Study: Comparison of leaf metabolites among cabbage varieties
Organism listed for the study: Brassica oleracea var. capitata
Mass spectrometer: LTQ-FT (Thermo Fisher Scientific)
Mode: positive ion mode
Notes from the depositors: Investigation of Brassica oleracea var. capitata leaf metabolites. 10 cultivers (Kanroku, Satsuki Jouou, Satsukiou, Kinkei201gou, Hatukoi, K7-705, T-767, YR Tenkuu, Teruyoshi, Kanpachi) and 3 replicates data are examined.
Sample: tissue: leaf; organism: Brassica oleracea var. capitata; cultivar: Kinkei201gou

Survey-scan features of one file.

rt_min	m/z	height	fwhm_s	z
42.62	708.468	1.5e5	449	-
42.65	378.035	6.7e5	27	-
42.75	380.032	1.9e5	11	-
42.78	1120.729	6.3e4	627	-
42.93	380.032	2.0e5	13	-
42.99	236.184	1.2e5	31	-
43.12	378.035	6.7e5	18	-
43.12	707.465	3.3e5	521	-
43.12	380.032	2.0e5	9	-
43.12	377.041	1.3e5	79	-
43.12	236.184	9.5e4	7	-
43.24	235.180	5.4e5	13	-
43.24	380.032	1.8e5	7	-
43.27	724.492	1.3e5	530	-
43.33	709.481	1.5e5	630	-
43.37	378.035	6.7e5	15	-
43.37	236.184	1.2e5	69	-
43.37	540.612	1.1e5	440	-
43.59	378.035	6.7e5	23	-
43.59	685.480	1.8e5	584	-
43.62	235.180	5.5e5	15	-
43.78	236.184	1.1e5	11	-
43.81	1119.726	1.6e5	722	-
43.97	235.180	5.7e5	17	-
44.12	378.035	7.1e5	28	1
44.12	235.180	5.5e5	9	-
44.12	613.483	3.1e5	74	-
44.12	955.619	1.6e5	76	-
44.27	614.486	1.0e5	71	1
44.31	937.590	6.4e4	69	-
44.34	775.536	1.0e5	71	1
44.37	954.616	3.2e5	74	-
44.37	379.038	1.0e5	22	-
44.40	380.032	2.1e5	11	1
44.55	378.035	7.3e5	15	-
44.55	235.180	5.7e5	45	1
44.55	377.041	1.4e5	45	-
44.55	686.484	6.9e4	567	-
44.62	236.184	1.3e5	39	-
44.77	380.032	2.1e5	39	1
44.77	236.184	1.1e5	9	1
44.80	379.038	1.0e5	22	-
44.96	833.519	7.6e4	295	-
44.99	378.035	6.9e5	13	-
45.14	236.184	1.3e5	15	-
45.24	378.035	6.7e5	12	-
45.24	380.032	2.1e5	21	1
45.27	716.568	1.0e5	74	1
45.40	378.035	7.4e5	19	-
45.40	235.180	5.8e5	31	1
45.40	380.032	2.2e5	21	-
45.40	377.041	1.3e5	44	-
45.75	378.035	7.1e5	13	-
45.82	236.184	1.0e5	8	-
45.85	380.032	2.0e5	15	-
45.94	378.035	6.9e5	9	1
45.97	756.555	1.2e5	157	1
46.00	235.180	5.9e5	13	1
46.00	377.041	1.3e5	40	-
46.13	378.035	7.0e5	11	-
46.13	380.032	2.1e5	17	-
46.25	235.180	5.8e5	44	1
46.35	380.032	2.1e5	13	-
46.48	379.038	1.0e5	11	-
46.63	380.032	2.1e5	42	-
46.86	378.035	7.1e5	25	1
47.05	702.507	6.4e4	534	-
47.09	378.035	7.1e5	25	-
47.22	380.032	2.0e5	12	-
47.38	236.184	1.5e5	137	-
47.48	380.032	2.2e5	16	-
47.77	377.041	1.4e5	110	-
47.80	378.035	7.5e5	43	-
47.80	235.180	5.9e5	17	1
47.83	380.032	2.2e5	35	-
48.12	377.041	1.4e5	57	-
48.19	378.035	7.5e5	23	-
48.19	235.180	6.0e5	14	-
48.22	716.568	3.3e5	52	1
48.48	236.184	1.1e5	8	-
48.64	235.180	5.9e5	29	-
48.76	235.180	5.8e5	17	-
49.07	235.179	1.4e5	84	-
49.10	378.035	6.9e5	15	-
49.10	235.180	5.8e5	15	1
49.38	235.180	6.1e5	22	1
49.44	378.035	7.7e5	24	1
49.44	377.041	1.5e5	38	-
49.47	403.232	1.5e5	11	1
49.65	585.451	5.0e5	33	1
49.65	764.531	3.7e5	40	1
49.65	747.505	1.7e5	36	1
49.71	378.035	7.5e5	17	-
49.77	769.487	7.0e4	42	1
49.80	377.041	1.4e5	18	-
49.83	236.184	1.3e5	27	-
49.89	378.035	7.2e5	7	1
50.04	377.041	1.5e5	18	-
50.13	235.180	6.2e5	47	-
50.13	380.032	2.4e5	47	-
50.37	377.041	1.4e5	16	-
50.37	732.580	6.2e4	27	1
50.40	378.035	8.0e5	30	1
50.40	732.562	7.4e5	31	1
50.43	732.530	8.1e4	31	-
50.46	780.555	2.5e5	85	1
50.61	378.035	7.9e5	13	-
50.64	377.041	1.5e5	18	1
50.70	378.035	8.1e5	10	-
50.70	235.180	6.2e5	11	-
50.70	380.032	2.4e5	34	1
50.76	377.041	1.4e5	7	-
50.90	378.035	8.7e5	17	1
50.90	235.180	6.4e5	12	-
50.98	379.038	1.1e5	10	-
50.98	726.508	8.0e4	270	-
51.04	377.041	1.6e5	15	-
51.07	235.180	6.5e5	30	-
51.07	380.032	2.6e5	26	-
51.21	236.184	1.4e5	38	-
51.30	732.562	5.1e5	29	1
51.52	235.180	6.6e5	7	-
51.73	378.035	9.0e5	40	1
51.81	379.038	1.3e5	23	-
51.81	391.284	1.1e5	24	1
51.84	380.032	2.8e5	59	1
51.84	377.041	1.8e5	34	-
51.84	236.184	1.7e5	35	-
51.96	377.041	1.6e5	20	-
51.96	236.184	1.5e5	7	-
52.04	235.180	6.8e5	21	1
52.04	956.632	8.6e4	30	1
52.16	378.035	8.7e5	12	1
52.19	842.673	1.3e5	68	1
52.31	380.032	2.5e5	43	1
52.33	794.579	7.0e4	26	-
52.48	236.184	1.1e5	7	1
52.58	607.291	2.6e6	29	1
52.58	1123.680	9.1e5	324	1
52.58	378.035	7.7e5	6	-
52.58	724.372	1.0e5	34	1
52.58	608.307	8.5e4	27	-
52.58	1213.579	7.2e4	18	1
52.61	1124.610	6.2e4	284	-
52.63	236.184	1.2e5	4	-
52.68	1140.658	1.3e5	314	-
52.70	1123.607	1.0e5	280	-
52.86	378.035	8.0e5	66	1
52.92	1139.655	2.0e5	314	-
52.94	1125.687	2.2e5	305	-
53.00	235.178	1.4e5	41	-
53.00	236.184	1.3e5	8	-
53.10	235.180	6.1e5	22	-
53.10	726.360	2.2e5	130	1
53.10	380.032	2.2e5	46	-
53.27	235.180	6.0e5	20	1
53.27	379.038	1.0e5	26	-
53.43	379.038	9.4e4	36	-
53.51	724.492	1.1e5	147	-
53.54	235.180	6.0e5	17	-
53.63	236.184	1.1e5	7	-
53.65	377.041	1.2e5	40	1
53.68	599.409	2.6e5	20	1
53.71	236.184	1.3e5	48	-
53.79	378.035	6.6e5	17	-
53.82	236.184	1.1e5	10	-
53.91	235.180	6.0e5	12	-
54.18	235.180	5.9e5	22	1
54.24	378.035	6.1e5	22	-
54.24	766.548	1.2e5	27	1
54.27	380.032	1.8e5	27	-
54.45	926.585	9.2e4	18	1
54.54	235.180	5.8e5	16	1
54.63	378.035	6.0e5	12	-
54.75	380.032	1.8e5	18	-
54.78	236.184	1.2e5	7	-
54.78	379.038	9.5e4	21	-
54.92	378.035	6.2e5	16	-
54.95	235.180	9.4e5	23	-
55.05	380.032	5.1e5	5	-
55.05	609.234	6.4e4	16	-
55.07	376.038	1.9e6	10	1
55.07	540.612	6.3e5	15	3
55.07	1101.699	4.1e5	21	1
55.07	609.258	3.0e5	21	1
55.07	376.034	2.8e5	8	1
55.07	236.184	2.0e5	32	-
55.07	609.269	1.8e5	26	-
55.07	810.374	1.8e5	22	2
55.07	810.900	1.6e5	19	1
55.07	625.276	1.1e5	24	-
55.07	609.302	1.0e5	22	1
55.07	382.029	7.1e4	13	-
55.10	609.281	2.9e6	21	1
55.10	235.180	9.0e5	9	1
55.10	376.043	1.7e5	15	-
55.10	810.939	7.1e4	19	1
55.10	1360.762	6.6e4	17	2
55.13	609.238	8.0e4	17	-
55.20	810.399	1.7e5	22	1
55.20	307.998	1.4e5	15	1
55.23	308.001	9.0e5	17	1
55.23	311.995	2.3e5	8	1
55.23	309.004	1.2e5	17	-
55.28	308.002	9.3e5	6	1
55.28	311.001	1.3e5	27	-
55.28	380.034	9.1e4	11	-
55.28	810.437	8.5e4	22	-
55.46	309.004	9.6e4	4	-
55.48	265.954	6.7e4	6	-
55.51	309.004	1.0e5	9	-
55.58	1101.671	8.9e4	21	-
55.61	609.293	1.6e5	10	-
55.61	236.184	6.6e4	7	-
55.63	308.001	9.3e5	33	1
55.63	311.995	2.4e5	19	-
55.63	378.035	1.3e5	36	-
55.63	540.947	1.1e5	27	-
55.63	265.954	8.1e4	12	-
55.63	267.951	7.2e4	9	-
55.75	376.039	1.0e5	7	-
55.78	311.001	1.1e5	22	-
55.78	265.954	8.2e4	30	-
55.78	235.179	7.4e4	12	-
55.78	236.184	6.2e4	19	-
55.90	235.181	3.6e5	24	-
55.90	609.293	1.2e5	13	1
55.90	267.951	7.5e4	22	-
56.00	235.180	2.9e5	10	-
56.00	376.038	1.2e5	16	-
56.00	309.004	1.0e5	24	-
56.25	376.038	1.1e5	8	-
56.30	311.995	1.9e5	14	-
56.38	609.270	2.4e5	21	-
56.38	265.954	1.1e5	19	-
56.38	311.002	1.0e5	12	-
56.38	310.002	6.1e4	9	1
56.43	378.035	1.3e5	24	-
56.43	267.951	7.5e4	33	-
56.52	308.001	8.5e5	12	1
56.52	376.038	1.4e5	16	1
56.52	311.001	1.2e5	12	-
56.57	235.180	4.5e5	7	1
56.57	609.293	2.0e5	9	-
56.57	376.039	1.8e5	10	1
56.57	540.613	1.7e5	9	3
56.57	311.002	1.6e5	8	-
56.57	810.338	7.0e4	13	1
56.75	308.001	8.2e5	10	-
56.75	311.001	1.1e5	10	1
56.77	265.954	8.1e4	4	-
56.77	540.947	6.8e4	7	-
56.80	267.951	6.3e4	15	-
